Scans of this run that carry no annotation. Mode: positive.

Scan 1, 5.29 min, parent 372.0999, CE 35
<pre>
73.0472 1.00
74.0465 0.16
74.0504 0.09
91.0579 0.92
92.0572 0.15
92.0608 0.08
149.0453 0.07
268.9795 0.18
269.9795 0.25
285.0104 0.50
286.0109 0.66
348.2129 0.05
355.0702 0.11
356.0717 0.83
</pre>

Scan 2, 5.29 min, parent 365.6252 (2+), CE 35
<pre>
84.0448 0.42
86.0967 0.05
102.0554 0.24
120.0450 0.12
130.0504 0.29
148.0398 0.06
148.0612 0.11
163.0564 0.04
168.0665 0.11
178.0729 1.00
201.1243 0.04
214.0714 0.08
297.1104 0.10
454.1503 0.05
</pre>

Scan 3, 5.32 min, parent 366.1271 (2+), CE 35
<pre>
84.0448 0.43
86.0968 0.07
102.0554 0.23
120.0449 0.14
130.0505 0.32
148.0611 0.14
168.0663 0.11
178.0730 1.00
179.0766 0.06
201.1239 0.11
214.0718 0.10
297.1111 0.10
454.1494 0.06
503.2611 0.08
</pre>

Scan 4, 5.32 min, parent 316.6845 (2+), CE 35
<pre>
72.0812 0.45
74.0604 0.14
84.0811 0.41
88.0397 0.15
129.1027 1.00
145.0349 0.28
159.0770 0.60
176.9850 0.14
216.1240 0.21
228.1713 0.21
285.1923 0.16
327.2395 0.15
347.2311 0.17
446.2998 0.14
</pre>

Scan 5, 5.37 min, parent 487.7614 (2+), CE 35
<pre>
84.0810 0.09
86.0967 0.28
101.0715 0.16
129.1026 0.28
148.0608 0.15
187.1446 1.00
188.1477 0.09
201.0873 0.15
215.1401 0.45
301.0239 0.10
487.7624 0.16
560.3083 0.10
689.3509 0.10
760.3863 0.15
</pre>

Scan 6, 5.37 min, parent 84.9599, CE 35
<pre>
52.1965 0.95
52.1978 0.81
52.6601 0.89
68.3690 0.87
70.9919 0.79
71.3390 1.00
73.2545 0.77
73.9770 0.89
</pre>

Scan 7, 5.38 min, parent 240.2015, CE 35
<pre>
134.1316 0.69
141.0204 0.53
177.1660 0.65
201.0786 0.62
203.2280 0.66
240.2025 1.00
</pre>

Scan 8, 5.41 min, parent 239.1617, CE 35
<pre>
58.9873 0.37
91.0578 0.49
139.1633 0.33
169.1673 0.44
183.1610 0.41
222.1887 0.39
239.1626 1.00
</pre>

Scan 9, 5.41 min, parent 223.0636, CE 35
<pre>
59.0398 0.17
63.9528 0.16
73.0472 0.25
120.0812 0.48
149.0237 0.36
209.0121 1.00
219.0443 0.16
</pre>

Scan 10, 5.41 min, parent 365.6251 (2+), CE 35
<pre>
84.0449 0.43
87.4603 0.10
102.0553 0.18
120.0448 0.17
130.0502 0.32
137.6496 0.10
148.0611 0.13
173.5466 0.22
178.0731 1.00
185.1835 0.09
257.4325 0.09
288.1267 0.10
297.1114 0.10
588.9301 0.09
</pre>

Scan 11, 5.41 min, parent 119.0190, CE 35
<pre>
50.0580 0.66
68.9825 1.00
72.0812 0.83
77.0449 0.67
105.0037 0.82
</pre>

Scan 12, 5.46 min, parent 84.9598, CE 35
<pre>
50.2567 0.75
59.1727 0.64
60.5771 1.00
61.3834 0.59
65.1229 0.68
69.4882 0.79
73.4818 0.62
</pre>

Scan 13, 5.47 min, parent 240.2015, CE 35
<pre>
85.0329 0.85
97.0468 0.71
176.8789 0.78
229.7342 1.00
240.2018 0.91
</pre>

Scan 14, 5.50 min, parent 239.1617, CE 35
<pre>
54.9168 0.32
75.9008 0.35
89.0599 0.52
239.1622 1.00
</pre>

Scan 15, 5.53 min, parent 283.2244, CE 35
<pre>
57.0701 0.05
71.0857 0.05
83.0858 0.06
85.1084 0.04
86.0968 0.08
124.9234 0.04
132.0942 0.05
274.8077 0.06
283.2255 1.00
</pre>

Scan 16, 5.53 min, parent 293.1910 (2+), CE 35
<pre>
59.0494 0.25
62.0603 0.14
81.0703 0.42
84.0812 0.16
102.0919 1.00
123.1173 0.62
145.0498 0.36
149.0240 0.61
193.1391 0.91
202.1080 0.72
293.1920 0.39
302.1972 0.24
345.2395 0.14
402.2144 0.25
</pre>

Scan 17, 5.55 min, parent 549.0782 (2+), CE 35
<pre>
136.0623 1.00
159.0592 0.12
177.0335 0.06
312.0508 0.10
317.0573 0.06
330.0609 0.12
410.0275 0.11
428.0385 0.26
500.0916 0.08
531.9625 0.07
549.0802 0.33
572.1447 0.09
590.1548 0.18
670.1221 0.08
</pre>

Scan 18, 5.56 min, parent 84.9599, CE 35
<pre>
56.6826 1.00
57.3471 1.00
61.2743 0.84
</pre>

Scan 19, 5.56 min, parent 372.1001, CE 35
<pre>
73.0472 1.00
74.0466 0.14
74.0504 0.08
91.0579 0.85
92.0572 0.14
92.0609 0.09
101.0601 0.08
268.9792 0.20
269.9796 0.19
285.0108 0.37
286.0105 0.66
300.0638 0.07
355.0701 0.10
356.0717 0.61
</pre>

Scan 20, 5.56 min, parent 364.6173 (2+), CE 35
<pre>
84.0448 0.57
102.0555 0.32
120.0449 0.15
130.0504 0.40
148.0607 0.18
168.0661 0.09
176.0571 0.17
187.1080 0.13
214.0720 0.09
295.0950 1.00
296.0981 0.14
313.1060 0.10
341.1003 0.25
425.4000 0.06
</pre>

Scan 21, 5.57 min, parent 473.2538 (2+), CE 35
<pre>
70.0655 0.06
72.0812 0.25
86.0969 1.00
173.5462 0.05
185.1656 0.55
213.1606 0.26
254.1262 0.07
328.1882 0.05
464.2505 0.07
473.2562 0.09
517.2740 0.12
618.3226 0.17
733.3513 0.32
734.3531 0.10
</pre>

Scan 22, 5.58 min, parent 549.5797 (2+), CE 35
<pre>
114.0375 0.06
136.0623 1.00
159.0594 0.10
177.0335 0.07
312.0505 0.12
317.0580 0.06
330.0612 0.11
410.0281 0.10
428.0383 0.27
451.9964 0.08
549.5809 0.18
572.1442 0.06
590.1551 0.12
670.1211 0.07
</pre>

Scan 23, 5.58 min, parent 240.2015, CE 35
<pre>
70.0510 0.61
148.8209 0.78
188.0546 0.71
231.9622 0.60
240.2025 1.00
</pre>

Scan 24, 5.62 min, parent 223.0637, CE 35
<pre>
67.0250 0.21
73.0471 0.36
91.0577 0.19
93.0703 0.26
121.9132 0.19
149.0237 0.55
149.9652 0.20
149.9736 0.27
149.9819 0.27
149.9986 0.18
196.0848 0.20
209.0124 1.00
223.0644 0.39
</pre>

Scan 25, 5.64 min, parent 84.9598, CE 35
<pre>
54.1704 1.00
62.0441 0.99
63.4646 0.80
80.0684 0.89
</pre>

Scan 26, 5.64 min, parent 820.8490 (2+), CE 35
<pre>
128.0713 0.50
138.0554 0.22
173.0927 1.00
173.5463 0.29
186.0770 0.10
239.1029 0.24
262.1410 0.44
302.1352 0.57
313.8721 0.10
445.1945 0.11
534.2427 0.35
719.3104 0.41
922.3947 0.12
1242.7502 0.11
</pre>

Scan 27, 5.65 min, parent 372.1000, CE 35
<pre>
73.0472 1.00
74.0467 0.16
74.0504 0.12
91.0579 0.83
92.0572 0.10
92.0610 0.09
111.0443 0.07
268.9788 0.18
269.9796 0.24
285.0107 0.38
286.0105 0.61
300.0636 0.08
355.0711 0.10
356.0717 0.62
</pre>

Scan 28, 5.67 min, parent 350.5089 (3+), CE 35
<pre>
70.0656 0.78
72.0812 0.58
88.0398 0.38
112.0872 0.27
116.0709 0.29
120.0813 0.83
158.0928 0.21
175.1200 0.39
187.1084 0.87
246.1571 1.00
361.1841 0.23
409.7021 0.22
418.2143 0.55
418.7148 0.25
</pre>

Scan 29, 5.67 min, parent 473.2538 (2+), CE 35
<pre>
72.0810 0.35
79.2504 0.17
79.8669 0.18
86.0969 1.00
97.5054 0.17
185.1655 0.78
258.5311 0.18
306.1864 0.18
488.4164 0.17
501.7958 0.19
589.4481 0.18
615.7826 0.18
682.0723 0.17
733.3461 0.39
</pre>

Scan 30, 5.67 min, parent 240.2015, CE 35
<pre>
92.6250 0.79
100.5938 0.83
124.6466 0.79
131.5798 1.00
137.2949 0.79
145.4066 0.89
184.2435 1.00
190.6067 0.85
</pre>

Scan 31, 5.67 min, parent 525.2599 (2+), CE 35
<pre>
70.0654 0.06
72.0811 0.05
141.4333 0.04
158.0922 0.04
175.1195 0.10
187.1083 0.12
246.1572 0.36
381.2797 0.04
467.7474 0.13
468.2516 0.09
491.5919 0.04
525.2611 1.00
657.6051 0.04
804.3709 0.07
</pre>

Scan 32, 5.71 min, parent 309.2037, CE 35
<pre>
72.0810 0.12
77.0621 0.11
80.9480 0.19
149.9818 0.13
149.9993 0.11
309.2050 1.00
</pre>

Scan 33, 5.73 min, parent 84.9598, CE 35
<pre>
50.2376 1.00
59.2448 0.84
59.6737 0.77
61.2954 0.78
74.2804 0.79
</pre>

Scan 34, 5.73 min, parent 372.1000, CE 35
<pre>
73.0472 1.00
74.0467 0.15
74.0506 0.07
91.0579 0.77
92.0573 0.10
92.0610 0.11
255.0930 0.05
268.9787 0.17
269.9796 0.15
285.0103 0.35
286.0108 0.49
300.0622 0.05
355.0704 0.09
356.0717 0.49
</pre>

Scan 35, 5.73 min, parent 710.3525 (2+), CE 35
<pre>
63.1097 0.12
72.0812 1.00
136.0764 0.57
171.1498 0.61
173.5357 0.24
199.1447 0.29
239.1034 0.15
388.3498 0.11
611.2863 0.12
616.3613 0.12
673.3372 0.13
701.8458 0.22
710.3571 0.50
823.3748 0.14
</pre>

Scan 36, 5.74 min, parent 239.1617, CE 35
<pre>
73.9237 0.36
114.9307 0.36
114.9368 0.41
120.0421 0.38
124.0801 0.45
239.1627 1.00
</pre>

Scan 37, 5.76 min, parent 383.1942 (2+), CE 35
<pre>
56.0498 0.11
74.0605 0.31
84.0447 0.13
84.0811 0.29
86.0968 0.16
101.0713 0.23
129.1029 0.36
173.5358 0.26
186.1240 0.13
187.1449 1.00
188.1480 0.13
215.1396 0.13
551.2516 0.48
552.2527 0.11
</pre>

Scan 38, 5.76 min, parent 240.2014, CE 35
<pre>
70.9183 1.00
105.9982 0.86
147.0389 0.88
174.9097 0.85
240.2024 0.97
</pre>

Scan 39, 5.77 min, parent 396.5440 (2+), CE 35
<pre>
95.0494 0.05
102.0375 0.04
114.0376 0.07
124.0760 0.06
136.0623 1.00
149.0748 0.04
243.1168 0.08
284.4959 0.04
312.0505 0.04
316.9416 0.04
318.8970 0.15
451.9973 0.04
531.9648 0.11
549.9732 0.04
</pre>

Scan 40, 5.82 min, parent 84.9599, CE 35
<pre>
50.2092 0.91
50.5575 1.00
51.1708 0.80
51.7898 0.78
54.2577 0.84
65.6227 0.93
69.5642 0.84
82.2301 0.91
</pre>

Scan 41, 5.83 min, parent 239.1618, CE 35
<pre>
89.0599 0.41
112.8658 0.35
149.9787 0.40
149.9951 0.44
167.9617 0.33
239.1628 1.00
</pre>

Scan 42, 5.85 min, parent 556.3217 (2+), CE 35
<pre>
70.0655 0.14
84.0813 0.07
86.0969 0.32
116.0711 0.26
129.1028 0.14
142.1232 0.04
187.1450 0.06
197.1290 0.11
226.1561 0.09
231.0984 0.04
326.1725 0.07
540.3166 0.07
556.3237 1.00
655.3820 0.05
</pre>

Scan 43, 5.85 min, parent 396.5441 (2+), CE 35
<pre>
56.6094 0.10
87.3056 0.09
93.0647 0.09
114.0373 0.14
136.0623 1.00
173.5365 0.24
219.4807 0.12
243.1176 0.15
275.4899 0.09
390.0431 0.10
391.2091 0.11
529.8768 0.11
531.9617 0.17
631.0330 0.10
</pre>

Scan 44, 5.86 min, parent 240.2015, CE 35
<pre>
52.7581 0.59
56.6243 0.60
60.8032 0.67
61.5087 0.57
62.3533 0.60
76.0397 0.59
79.6802 0.61
101.8146 0.59
134.2937 0.64
141.3822 0.66
161.6046 0.65
173.5467 0.84
227.2311 0.63
240.2025 1.00
</pre>

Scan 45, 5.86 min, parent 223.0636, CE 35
<pre>
55.0546 0.29
73.0471 0.32
149.0241 0.45
149.9791 0.33
149.9962 0.28
150.0047 0.21
209.0121 1.00
223.0647 0.40
</pre>

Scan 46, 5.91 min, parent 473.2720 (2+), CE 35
<pre>
72.0812 1.00
84.0811 0.25
86.0969 0.28
86.4320 0.22
129.1028 0.97
189.9070 0.24
367.2827 0.21
386.2228 0.39
414.7343 0.48
464.2691 0.96
464.7725 0.33
473.2750 0.29
546.3287 0.23
873.3970 0.28
</pre>

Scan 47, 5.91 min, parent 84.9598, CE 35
<pre>
54.4553 0.87
61.4492 0.85
65.7825 0.83
66.7402 0.86
67.9182 0.86
70.2096 1.00
74.5326 0.99
77.0220 0.95
</pre>

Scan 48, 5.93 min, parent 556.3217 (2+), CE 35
<pre>
70.0655 0.10
84.0809 0.06
86.0969 0.32
116.0711 0.22
129.1027 0.11
142.1227 0.05
187.1446 0.06
197.1292 0.12
226.1558 0.09
231.0979 0.05
326.1726 0.08
498.7915 0.05
540.3161 0.09
556.3237 1.00
</pre>

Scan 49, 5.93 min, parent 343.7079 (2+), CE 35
<pre>
69.0703 0.07
70.0655 0.23
84.0812 0.09
86.0969 1.00
129.1028 0.08
130.0867 0.06
147.1135 0.08
171.1134 0.05
199.1812 0.15
227.1764 0.05
248.1617 0.09
345.2146 0.27
460.2419 0.14
573.3268 0.11
</pre>

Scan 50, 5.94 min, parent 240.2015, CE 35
<pre>
55.6401 0.23
64.2743 0.26
70.9202 0.27
94.2365 0.23
101.8040 0.27
158.5749 0.26
173.5472 1.00
204.6321 0.30
208.7544 0.23
221.8920 0.28
</pre>

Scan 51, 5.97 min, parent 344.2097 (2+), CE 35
<pre>
69.0704 0.08
70.0655 0.28
84.0812 0.08
86.0969 1.00
129.1025 0.08
130.0869 0.08
147.1134 0.08
171.1134 0.06
199.1084 0.06
199.1813 0.16
227.1760 0.06
248.1610 0.09
460.2414 0.12
573.3260 0.14
</pre>

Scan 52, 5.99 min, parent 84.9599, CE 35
<pre>
52.1535 0.87
56.3071 0.70
56.9651 0.93
57.4164 0.73
58.9289 1.00
69.2598 0.71
</pre>

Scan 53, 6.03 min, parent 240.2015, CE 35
<pre>
80.1133 0.64
120.8409 0.52
152.0163 0.52
153.0752 0.52
175.7820 0.54
200.8745 0.69
216.8789 0.54
240.2013 1.00
</pre>

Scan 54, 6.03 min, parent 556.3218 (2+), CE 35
<pre>
67.1312 0.12
73.1793 0.13
84.0812 0.16
86.0967 0.34
129.1027 0.13
142.2825 0.12
176.1447 0.12
208.3819 0.14
213.2908 0.13
234.5561 0.12
264.3400 0.12
303.2948 0.13
556.3239 1.00
671.3412 0.13
</pre>

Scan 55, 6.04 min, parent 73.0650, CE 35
<pre>
55.0545 1.00
73.0650 0.49
</pre>

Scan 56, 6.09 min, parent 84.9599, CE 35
<pre>
54.3073 0.86
61.5388 0.92
64.5749 0.95
72.9283 0.84
73.7728 0.80
77.5648 1.00
</pre>

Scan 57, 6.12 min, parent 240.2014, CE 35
<pre>
103.7797 0.83
125.6262 0.77
151.3445 0.76
183.6600 0.83
190.5504 0.89
203.7269 0.82
224.6548 1.00
231.3506 0.92
</pre>

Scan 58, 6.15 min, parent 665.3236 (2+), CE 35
<pre>
56.1321 0.13
72.0810 0.31
146.3411 0.12
175.1199 0.31
291.9503 0.13
345.2260 0.31
444.2972 0.13
665.3262 1.00
688.3298 0.13
893.9685 0.13
915.4280 0.14
1019.9537 0.13
1115.0746 0.13
1152.5989 0.12
</pre>

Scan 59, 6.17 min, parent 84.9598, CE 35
<pre>
51.6766 0.88
51.7289 0.95
54.6350 0.80
55.9065 0.90
59.0558 0.98
61.0988 0.75
61.4711 0.89
63.2459 0.81
63.3083 0.75
76.4469 1.00
</pre>

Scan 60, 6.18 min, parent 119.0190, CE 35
<pre>
55.6547 0.71
56.7413 0.83
61.5434 0.75
89.4689 0.67
92.1393 0.82
99.1710 0.76
104.2202 0.80
105.0034 1.00
</pre>

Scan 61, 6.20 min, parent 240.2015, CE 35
<pre>
59.5100 0.71
61.5646 0.66
64.3951 0.74
85.0491 0.68
86.1528 0.80
93.5474 0.76
97.8178 0.68
105.3584 0.65
169.3935 0.73
240.2025 1.00
</pre>

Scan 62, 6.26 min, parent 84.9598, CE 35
<pre>
50.6028 1.00
80.4258 0.98
</pre>

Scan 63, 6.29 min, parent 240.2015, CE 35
<pre>
50.9775 0.34
87.6903 0.36
89.4316 0.35
107.3833 0.35
109.2986 0.34
111.3982 0.33
119.3437 0.32
134.2820 0.39
137.4591 0.33
173.5468 1.00
186.5822 0.41
208.2036 0.39
</pre>

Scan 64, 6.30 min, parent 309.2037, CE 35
<pre>
62.0938 0.13
62.9888 0.12
63.9660 0.13
86.0966 0.18
87.0448 0.12
95.9152 0.11
107.9670 0.13
111.0113 0.11
182.0160 0.11
309.2046 1.00
</pre>

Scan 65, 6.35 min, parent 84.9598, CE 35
<pre>
51.5794 0.69
56.1064 0.68
67.0318 1.00
68.2353 0.61
</pre>

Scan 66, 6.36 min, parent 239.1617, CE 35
<pre>
73.0470 0.34
77.0576 0.30
81.0702 0.31
151.9039 0.32
177.9854 0.35
225.0621 0.37
239.1625 1.00
</pre>

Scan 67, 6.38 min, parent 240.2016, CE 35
<pre>
133.9974 0.62
143.0397 0.53
174.8736 0.51
186.1158 0.52
240.2018 1.00
</pre>

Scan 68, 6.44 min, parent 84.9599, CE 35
<pre>
52.1816 0.90
61.6521 0.93
69.6192 1.00
</pre>

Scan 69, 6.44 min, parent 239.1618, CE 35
<pre>
52.0137 0.33
82.0764 0.42
129.0190 0.38
239.1625 1.00
</pre>

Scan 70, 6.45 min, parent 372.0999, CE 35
<pre>
73.0472 1.00
74.0467 0.12
74.0506 0.11
91.0579 0.91
92.0572 0.18
224.2113 0.06
268.0003 0.09
268.9790 0.23
269.9788 0.24
285.0105 0.40
286.0112 0.68
302.1972 0.06
355.0719 0.07
356.0716 0.71
</pre>

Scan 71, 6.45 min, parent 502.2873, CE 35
<pre>
86.0969 1.00
124.9356 0.21
199.1811 0.27
204.2334 0.18
273.2157 0.22
298.2135 0.28
340.7085 0.22
451.3126 0.22
</pre>

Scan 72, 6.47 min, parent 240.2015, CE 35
<pre>
62.9241 0.48
120.0077 0.57
147.8355 0.61
240.2030 1.00
</pre>

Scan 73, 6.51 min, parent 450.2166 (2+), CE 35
<pre>
84.0811 0.10
93.9442 0.07
114.7101 0.07
120.0813 1.00
129.1028 0.20
154.2034 0.08
217.0988 0.09
245.0918 0.07
257.9354 0.07
262.1205 0.08
356.6443 0.07
450.2196 0.10
544.4338 0.07
747.0702 0.07
</pre>

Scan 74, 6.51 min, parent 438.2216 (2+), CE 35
<pre>
64.2864 0.24
67.1740 0.23
84.0448 0.39
84.0812 0.21
86.0967 0.80
102.0552 0.48
129.1024 0.52
173.5349 0.72
197.1291 1.00
215.1394 0.52
225.1241 0.45
262.1398 0.45
504.2684 0.39
633.3116 0.29
</pre>

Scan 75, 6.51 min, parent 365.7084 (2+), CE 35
<pre>
69.0703 0.08
84.0446 0.14
84.0812 0.08
86.0969 1.00
90.0552 0.14
143.5450 0.05
199.1810 0.19
201.0877 0.07
253.1666 0.11
258.1091 0.09
270.1928 0.10
503.2835 0.22
512.3209 0.11
616.3706 0.09
</pre>

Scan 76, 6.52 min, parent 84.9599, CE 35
<pre>
51.8686 0.94
66.2534 1.00
</pre>

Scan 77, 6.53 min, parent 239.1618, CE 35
<pre>
73.0471 0.34
178.9954 0.25
239.1625 1.00
</pre>

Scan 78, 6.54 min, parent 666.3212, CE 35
<pre>
76.0340 0.77
102.0554 0.82
200.1468 0.89
231.0995 0.80
320.3546 1.00
331.2624 0.99
448.2310 0.81
524.6128 0.86
546.7115 0.79
</pre>

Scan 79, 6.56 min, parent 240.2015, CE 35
<pre>
91.8574 0.70
135.0857 0.76
152.8385 0.71
240.2038 1.00
</pre>

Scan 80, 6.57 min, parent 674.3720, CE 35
<pre>
62.0010 0.24
70.0654 0.71
72.0811 0.60
94.0728 0.29
156.1151 0.31
171.1128 0.43
194.0785 0.30
197.9994 0.27
199.1087 0.32
285.7411 0.28
292.2407 0.28
471.9676 0.31
582.3048 0.31
674.3738 1.00
</pre>

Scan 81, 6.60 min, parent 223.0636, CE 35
<pre>
57.0701 0.20
72.9245 0.18
149.0238 0.57
209.0128 1.00
</pre>

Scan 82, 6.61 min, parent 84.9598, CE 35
<pre>
52.3010 0.87
63.9594 1.00
73.4774 0.83
75.8685 0.88
</pre>

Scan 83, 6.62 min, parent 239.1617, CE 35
<pre>
56.9234 0.29
57.0701 0.29
111.1035 0.28
128.9029 0.30
157.9517 0.29
171.0915 0.30
180.8459 0.32
181.1702 0.29
223.1217 0.32
233.2552 0.30
239.1625 1.00
</pre>

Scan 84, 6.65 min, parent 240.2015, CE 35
<pre>
63.0305 0.68
82.0397 0.81
100.9164 0.76
111.0282 0.77
121.1094 0.67
158.0076 0.72
203.8054 0.91
216.1936 0.76
240.2026 1.00
</pre>

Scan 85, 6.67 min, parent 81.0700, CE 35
<pre>
79.0545 0.54
81.0704 1.00
</pre>

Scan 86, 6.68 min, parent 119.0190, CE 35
<pre>
50.3938 0.69
56.1528 0.69
61.6313 0.77
91.0547 1.00
112.2015 0.72
117.3207 0.81
</pre>

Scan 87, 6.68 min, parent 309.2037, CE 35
<pre>
59.0079 0.11
74.8947 0.13
107.9672 0.15
309.2047 1.00
</pre>

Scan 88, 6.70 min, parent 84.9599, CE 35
<pre>
56.1268 0.75
63.1023 0.83
70.3290 1.00
</pre>

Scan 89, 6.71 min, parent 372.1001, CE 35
<pre>
73.0472 1.00
74.0466 0.19
74.0504 0.08
91.0579 0.93
92.0573 0.16
92.0609 0.08
147.0655 0.08
268.0003 0.07
268.9790 0.10
269.9800 0.19
285.0107 0.51
286.0111 0.67
355.0708 0.10
356.0714 0.82
</pre>

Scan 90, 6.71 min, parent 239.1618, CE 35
<pre>
123.8805 0.36
127.8553 0.29
172.0049 0.40
182.8837 0.38
182.9564 0.34
200.2449 0.42
230.2384 0.33
235.2391 0.32
239.1622 1.00
</pre>

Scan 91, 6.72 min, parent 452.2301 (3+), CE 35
<pre>
70.0655 0.60
72.0810 0.31
84.0811 0.52
86.0969 0.87
110.0716 0.50
120.0813 0.25
129.1026 0.53
156.0773 1.00
173.5470 0.36
227.1148 0.30
343.1713 0.34
374.1844 0.34
446.5610 0.21
621.3043 0.21
</pre>

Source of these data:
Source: Vibrio cholerae
MS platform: Thermo Fusion Orbitrap
Method: rp pos
Material: bacterial cells
Strain: N16961 background
Sample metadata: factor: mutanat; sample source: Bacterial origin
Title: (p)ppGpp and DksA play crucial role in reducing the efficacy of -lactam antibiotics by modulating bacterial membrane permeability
